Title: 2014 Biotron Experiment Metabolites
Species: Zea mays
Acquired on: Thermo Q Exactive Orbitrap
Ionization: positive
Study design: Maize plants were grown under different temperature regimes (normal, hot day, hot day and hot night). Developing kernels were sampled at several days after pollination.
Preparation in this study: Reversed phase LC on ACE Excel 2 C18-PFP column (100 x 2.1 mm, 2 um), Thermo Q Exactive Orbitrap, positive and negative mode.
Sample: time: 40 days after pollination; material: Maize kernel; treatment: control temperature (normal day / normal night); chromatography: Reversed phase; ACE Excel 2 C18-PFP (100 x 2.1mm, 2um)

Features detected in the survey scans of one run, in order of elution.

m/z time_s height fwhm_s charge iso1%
150.969 58 5.5e5 12 - -
106.540 58 1.7e5 8 - -
111.024 58 1.7e5 11 - -
108.537 58 1.2e5 7 - -
296.134 58 9.8e4 4 - -
370.083 59 8.7e5 8 1 23
219.539 59 7.8e5 11 - -
113.020 59 3.7e5 14 - -
199.025 59 2.9e5 13 2 18
216.980 59 8.7e4 11 - -
387.040 59 6.6e5 13 - -
443.048 59 3.6e5 11 1 17
367.081 59 2.9e5 13 - -
221.060 59 1.7e5 8 - -
202.041 59 1.7e5 8 - -
276.017 59 1.0e5 12 - -
407.094 59 9.7e4 14 - -
739.159 59 9.0e4 8 - -
385.045 59 7.6e4 11 - -
386.044 59 7.5e4 10 - -
364.921 59 7.3e4 8 - -
769.194 59 7.1e4 5 - -
159.013 59 5.3e5 12 - -
192.056 59 2.1e5 10 - -
243.046 59 2.0e5 13 - -
209.050 59 1.9e5 5 - -
482.186 59 1.6e5 12 - -
170.009 59 1.6e5 14 - -
213.549 59 1.2e5 10 - -
428.080 59 1.2e5 11 - -
407.046 59 1.1e5 11 - -
364.093 59 1.1e5 9 - -
392.041 59 8.0e4 11 - -
360.132 59 8.0e4 7 - -
369.585 59 6.9e4 6 - -
104.119 60 1.6e5 3 - -
387.088 60 4.7e5 14 - -
370.585 60 2.5e5 8 - -
220.539 60 2.4e5 12 - -
104.080 60 1.9e5 5 - -
